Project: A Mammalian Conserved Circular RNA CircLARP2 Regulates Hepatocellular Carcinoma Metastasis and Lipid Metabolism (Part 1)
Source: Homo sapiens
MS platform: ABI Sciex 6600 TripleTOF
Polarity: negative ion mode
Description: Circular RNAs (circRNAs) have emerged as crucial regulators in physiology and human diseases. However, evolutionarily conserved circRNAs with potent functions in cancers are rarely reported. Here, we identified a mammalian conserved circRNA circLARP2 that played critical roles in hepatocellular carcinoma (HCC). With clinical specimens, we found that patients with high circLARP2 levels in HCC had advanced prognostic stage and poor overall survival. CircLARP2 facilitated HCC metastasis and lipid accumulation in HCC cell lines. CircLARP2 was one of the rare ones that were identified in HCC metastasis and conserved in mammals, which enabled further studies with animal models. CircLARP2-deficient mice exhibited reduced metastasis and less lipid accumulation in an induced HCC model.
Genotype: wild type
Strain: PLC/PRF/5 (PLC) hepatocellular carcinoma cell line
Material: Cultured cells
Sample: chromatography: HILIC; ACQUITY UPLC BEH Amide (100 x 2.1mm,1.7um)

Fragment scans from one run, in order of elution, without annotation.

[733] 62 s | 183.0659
strong (>30%): 78.920 80.916 139.077
medium (5-30%): 109.016
weak (<5%): 42.004 45.996 65.003 68.992 69.001 95.014 99.927 101.060 101.920 111.044 123.004 137.012

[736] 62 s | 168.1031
strong (>30%): 78.920
medium (5-30%): 40.020 41.996 44.999 45.993 52.017 57.979 63.990 68.996 79.951 80.912 82.956 92.019 93.034 95.007 96.960 108.027 110.041 121.024 122.033 132.866 168.105

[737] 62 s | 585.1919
strong (>30%): 281.097
medium (5-30%): 61.985 78.924 116.931 129.060 146.961 153.049 163.891 169.045 180.824 189.011 209.107 209.117 221.152 255.229 282.104 285.121 286.118 293.170 354.056 375.031 376.022

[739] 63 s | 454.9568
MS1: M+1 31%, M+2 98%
strong (>30%): 353.044
medium (5-30%): 354.048 375.026
weak (<5%): 163.894

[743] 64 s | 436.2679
strong (>30%): 78.919 80.919
medium (5-30%): 61.988 129.060 146.968 162.844 182.831 192.050 351.030 376.022 377.017
weak (<5%): 59.015 130.058 137.009 148.043 153.128 241.065 256.238 295.958 298.995 334.196 351.130

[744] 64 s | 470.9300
strong (>30%): 353.052
medium (5-30%): 61.993 80.917 129.060 163.894 165.892 180.824 182.823 192.043 303.085 354.053 375.023 391.007
weak (<5%): 78.916 92.926 101.930 115.034 115.074 119.952 129.068 136.872 146.961

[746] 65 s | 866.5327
strong (>30%): 770.566 792.560
medium (5-30%): 61.985 78.919 80.914 146.959 163.038 163.891 165.881 165.901 182.821 255.232 281.245 328.237 454.952 456.962 746.530 771.561 772.596 772.615 792.579 816.528

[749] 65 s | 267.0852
strong (>30%): 115.039 129.054
medium (5-30%): 59.016 61.989 78.920 80.920 96.958 98.953 171.103 182.823 185.156
weak (<5%): 71.012 77.037 80.967 91.058 114.936 119.049 137.022 151.034 163.900 171.136 185.119

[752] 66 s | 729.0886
strong (>30%): 353.052 729.095
medium (5-30%): 375.028
weak (<5%): 165.906 255.236 267.240 280.273 281.245 354.040

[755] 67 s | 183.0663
strong (>30%): 78.920 80.917 139.075
medium (5-30%): 109.018
weak (<5%): 45.994 59.012 95.011 101.924 111.047 123.006 137.018 153.008 183.070

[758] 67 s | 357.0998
strong (>30%): 59.016 61.988 78.923 79.958 129.055 313.086
medium (5-30%): 80.915 96.955 119.954 140.866 189.005 233.161 238.085 255.079 264.032 297.046 299.001 329.042

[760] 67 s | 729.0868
strong (>30%): 353.047 729.076
medium (5-30%): 375.025
weak (<5%): 146.964 280.249 351.928 354.048 376.041 635.403

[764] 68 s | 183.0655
strong (>30%): 78.919 80.919 139.075
medium (5-30%): 101.064 109.018
weak (<5%): 45.994 57.033 59.016 95.018 101.929 111.047 112.055 123.011 137.008

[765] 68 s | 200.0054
strong (>30%): 61.989 79.955
medium (5-30%): 41.998 59.012 78.918 80.914 93.033 95.974 96.956 99.923 111.995 118.028 136.043 139.072 139.082 156.980 156.998 200.002

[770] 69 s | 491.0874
strong (>30%): 187.011 353.041 375.031
medium (5-30%): 59.015 78.918 80.917 129.055 160.847 162.835 182.821 184.819 281.090 281.108 371.052
weak (<5%): 61.987 146.968 163.894 171.108 339.195 354.045 371.066 376.038

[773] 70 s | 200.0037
strong (>30%): 61.987 79.960 93.037 156.993 200.006
medium (5-30%): 41.998 57.974 59.011 73.029 78.919 80.917 81.933 88.005 95.972 97.927 99.929 100.930 114.933 117.928 118.029 136.033 157.063

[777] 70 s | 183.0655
strong (>30%): 78.920 80.916 139.076
medium (5-30%): 59.016 101.058 101.064 109.018 111.044 123.013 137.007
weak (<5%): 57.037 66.004 79.958 81.953 83.055 95.009 101.068 101.971 183.065

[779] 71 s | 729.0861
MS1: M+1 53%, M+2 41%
strong (>30%): 353.047
weak (<5%): 280.268 281.262 354.051 354.064 375.023

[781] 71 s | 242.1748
strong (>30%): 41.997 61.984 61.991 78.921 80.915 138.877 140.980 181.155 199.075 225.138

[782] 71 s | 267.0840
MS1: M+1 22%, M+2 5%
strong (>30%): 115.042 129.057
medium (5-30%): 61.986 78.918 80.916 96.959 98.952 98.965 137.022 151.041 163.895 182.829
weak (<5%): 59.010 71.047 92.922 98.969 114.931 135.023 136.992 159.049 165.892 169.047

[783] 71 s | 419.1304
strong (>30%): 59.015 61.986 115.041 129.057
medium (5-30%): 78.911 78.924 121.941 139.041 146.976 148.024 153.048 165.892 195.096 209.111 249.025 255.234 267.073 281.095 281.106 283.252 283.269

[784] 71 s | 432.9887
strong (>30%): 129.052 281.104 375.037
medium (5-30%): 59.015 153.053 167.011 209.111
weak (<5%): 61.985 78.920 78.960 80.914 80.964 110.985 115.042 116.922 146.965 151.040 167.018 169.049 201.021 211.052 415.322

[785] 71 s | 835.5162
strong (>30%): 129.054 169.043 281.099 281.106 353.037 375.026 375.037 433.266 433.319 742.513 742.547 742.559 748.463 749.498 751.060 835.505

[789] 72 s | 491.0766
strong (>30%): 353.044 375.031
medium (5-30%): 61.991 80.919 129.054 146.961 187.017 281.109 376.041
weak (<5%): 59.013 78.923 94.924 119.946 160.847 165.894 182.825 280.259 280.280 355.056 374.998 376.025 431.300

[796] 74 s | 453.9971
strong (>30%): 353.047
weak (<5%): 61.991 78.920 146.966 163.894 351.936 352.042 354.046 375.023 375.047 390.994 435.967

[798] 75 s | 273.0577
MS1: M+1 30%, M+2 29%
strong (>30%): 42.001 96.962
medium (5-30%): 59.011 61.986 66.008 66.036 72.996 77.044 78.915 80.917 82.032 92.024 92.931 95.021 110.026 121.033 122.025 129.054 177.091 195.153 241.272 273.060

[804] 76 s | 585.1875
strong (>30%): 129.057 281.097 375.028
medium (5-30%): 115.039 209.111 353.052 376.027 432.982 490.939 527.080
weak (<5%): 61.986 119.946 151.036 163.902 165.892 169.049 171.103 179.995 189.007 214.037 282.092 293.165

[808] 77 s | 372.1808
strong (>30%): 59.010 61.987 100.933 156.996 158.001 280.254
medium (5-30%): 59.019 78.921 93.034 94.038 116.924 129.055 157.003 177.031 182.823 189.046 223.024 223.077 278.017 280.280 294.155 294.280

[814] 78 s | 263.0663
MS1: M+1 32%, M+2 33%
strong (>30%): 61.992 111.022
medium (5-30%): 42.001 59.014 79.958 80.964 93.034 94.921 96.959 101.060 115.042 119.948 129.049 129.060 146.968 150.031 176.051 177.026 178.057 205.047 206.089 263.063

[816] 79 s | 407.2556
strong (>30%): 110.985 167.014 239.240 407.258
medium (5-30%): 59.014 61.990 78.919 78.956 119.946 129.055 146.966 163.898 280.257 375.224
weak (<5%): 74.007 80.911 80.919 96.961 104.974 111.019 115.042 116.923

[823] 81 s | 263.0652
strong (>30%): 111.022
medium (5-30%): 42.000 61.991
weak (<5%): 80.965 94.925 96.960 129.058

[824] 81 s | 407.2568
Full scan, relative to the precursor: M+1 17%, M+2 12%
strong (>30%): 78.959 110.984 167.012 239.238 407.252
medium (5-30%): 59.012 61.989 129.050
weak (<5%): 104.973 111.018 146.966 237.223 240.249 375.227

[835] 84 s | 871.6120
strong (>30%): 111.022 871.600
medium (5-30%): 115.039 141.016 197.040 353.044 518.956 654.854 751.067 789.529 790.524 797.556 797.667 798.572 807.467 808.798 868.785

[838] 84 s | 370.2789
strong (>30%): 59.016 61.987 74.028 93.033 156.995 277.013
medium (5-30%): 80.912 80.920 111.021 160.007 190.997 293.259

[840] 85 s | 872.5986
strong (>30%): 115.041 115.047 129.052 660.526 699.498 734.524 742.543 798.553 798.585 872.604
medium (5-30%): 61.988 115.035 141.013 281.241 660.468 660.501 698.525 699.524 734.471 734.551 790.517 820.565

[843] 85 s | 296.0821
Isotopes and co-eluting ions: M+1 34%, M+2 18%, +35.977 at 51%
strong (>30%): 134.050
medium (5-30%): 61.990 107.036 119.940 119.954
weak (<5%): 59.016 78.919 92.023 92.033 92.926 94.921 98.959 107.043 121.940 122.033 129.051 135.003 148.038 162.998 163.007 207.993 235.987

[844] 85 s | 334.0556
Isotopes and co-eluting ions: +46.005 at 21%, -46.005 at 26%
strong (>30%): 61.991 74.006 115.036 129.060 166.095 193.051
medium (5-30%): 59.014 71.990 80.962 111.013 116.069 121.947 134.043 146.966 182.015 182.026 192.043 207.001 249.027

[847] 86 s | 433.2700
strong (>30%): 129.055 167.012 375.023 433.272
medium (5-30%): 59.015 61.986 61.991 78.959 110.985 116.905 146.969 265.246 281.101 282.096 376.036
weak (<5%): 79.968 96.958 111.021 115.047 134.041 146.959 169.045

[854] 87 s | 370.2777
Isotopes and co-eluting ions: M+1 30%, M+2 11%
strong (>30%): 59.013 61.984 93.037 156.993 308.286

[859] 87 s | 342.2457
strong (>30%): 41.001 45.000 59.014 61.987 74.028 79.956 104.032 107.039 116.918 119.942 121.946 129.051 130.053 134.045 167.025 180.026 184.990 186.017 211.978 273.100 280.257 282.243

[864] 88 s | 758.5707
strong (>30%): 167.020 239.242 281.250 407.252 698.569 758.580
medium (5-30%): 78.960 110.985 119.946 146.968 255.232 267.234 269.254 536.487 685.506 685.532 698.595 699.554 741.491

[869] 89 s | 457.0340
strong (>30%): 353.036 375.031
medium (5-30%): 130.061 146.963 211.060 354.045 376.030
weak (<5%): 61.985 92.927 119.941 121.939 129.052 141.019 187.011 189.009 210.995 225.982 355.032 356.042 376.014 385.078 394.003

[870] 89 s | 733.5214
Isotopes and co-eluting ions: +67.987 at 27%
strong (>30%): 659.511
medium (5-30%): 256.229 281.245 353.052 375.020 376.041 391.002 660.514 715.474 716.471

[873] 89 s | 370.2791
strong (>30%): 134.049
medium (5-30%): 59.016 61.993 73.028 74.025 79.957 80.917 93.034 129.055 157.005 255.101 265.044 273.083 277.008 293.254 296.086 356.036 356.060

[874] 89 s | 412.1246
strong (>30%): 115.042 354.051 376.038
medium (5-30%): 61.987 134.051 212.068 353.049 355.043 374.995 375.028 377.031
weak (<5%): 59.010 78.919 93.036 98.027 129.054 146.963 155.065 244.083 306.286 334.288 355.059

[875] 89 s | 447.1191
strong (>30%): 134.049 287.138 388.065 447.121
medium (5-30%): 59.014 61.989 80.912 114.031 115.039 119.943 119.954 129.058 130.061 137.939 146.961 149.055 157.070 158.026 169.100 344.086 353.039 376.038

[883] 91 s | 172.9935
strong (>30%): 57.962 79.960 93.034 109.037 136.933 136.943 141.051 143.064 157.049

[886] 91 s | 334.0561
strong (>30%): 61.987 74.012 79.957 115.042 166.096
medium (5-30%): 59.013 78.918 166.104 193.055

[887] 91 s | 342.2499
strong (>30%): 45.002 59.016 61.991 83.052 92.927 115.040 134.045 135.062 136.042 154.080 160.004 160.043 294.254

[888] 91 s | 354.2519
strong (>30%): 79.958 80.967 93.033 94.038 196.049 274.092 290.091
medium (5-30%): 81.953 82.964 116.069 134.050 155.989 181.068 184.052 195.047 197.060 272.084 273.088 288.077 289.085 326.065 352.034

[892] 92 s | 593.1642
strong (>30%): 134.046
medium (5-30%): 146.968 209.050 296.084 375.023 376.025 593.169
weak (<5%): 61.988 92.027 107.039 121.024 129.052 135.052 152.987 165.017 165.050 179.037 201.904 204.922 377.026 432.985 433.995

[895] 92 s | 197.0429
strong (>30%): 59.010 59.017 108.047 115.037 122.057
medium (5-30%): 71.047 79.958 92.054 107.037 121.054 137.023 178.988

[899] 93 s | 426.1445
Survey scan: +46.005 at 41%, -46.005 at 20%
strong (>30%): 129.058
medium (5-30%): 59.018 61.987 353.052 390.996
weak (<5%): 115.037 129.089 130.047 320.003 341.082

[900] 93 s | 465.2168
strong (>30%): 61.991 129.055 150.052 168.063 353.060 407.238 407.255
medium (5-30%): 59.017 96.958 115.039 119.948 134.045 146.956 167.001 169.094 354.048 368.283 376.030 390.985 391.010 429.161

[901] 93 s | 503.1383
strong (>30%): 61.992 116.929 129.057 146.969 147.014 169.098 201.904 225.100 241.073 272.074 287.136 296.052 375.026 407.235 465.299

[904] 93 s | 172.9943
strong (>30%): 79.957
medium (5-30%): 57.964 76.974 93.032 108.022 109.031 115.042 116.052 136.938 141.044 143.062 145.037 154.941
weak (<5%): 41.997 55.015 59.010 81.035 83.055 98.960 109.037 111.083 116.926

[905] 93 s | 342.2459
strong (>30%): 44.996 61.985 61.992 85.027 115.037 129.052 134.046 134.058 148.043 154.947 172.994 190.031 205.049 283.273 299.058 312.246

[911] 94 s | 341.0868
strong (>30%): 59.014 61.989 96.944 115.040 121.941 129.055 146.080 146.968 176.983 189.005 341.087
medium (5-30%): 70.026 92.929 94.981 139.983 165.892 211.019 241.069 279.072 323.262

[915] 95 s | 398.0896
strong (>30%): 59.015 61.987 101.027 134.045 146.964 352.052
medium (5-30%): 80.915 94.924 98.020 99.013 101.057 114.933 115.037 119.943 121.936 121.946 129.055 136.037 154.058 171.095 184.047 352.029

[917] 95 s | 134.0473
strong (>30%): 92.029 107.040 134.048
medium (5-30%): 41.015 65.016 68.029

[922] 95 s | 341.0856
strong (>30%): 59.017 74.027 94.981 115.038 138.870 139.975 141.013 146.075 176.970 239.010 279.197 341.087

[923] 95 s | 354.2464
strong (>30%): 79.957 93.038 94.039 273.086 274.090 290.089
medium (5-30%): 80.966 81.952 134.050 156.991 181.064 182.068 195.047 196.048 197.060 198.067 244.083 246.098 272.077 326.037 326.065 352.034

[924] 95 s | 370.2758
strong (>30%): 354.049
medium (5-30%): 59.014 61.987 79.956 93.034 121.027 134.043 157.002 195.040 196.044 244.074 262.027 272.070 273.081 274.095 289.085 290.087 353.037 354.186 355.046
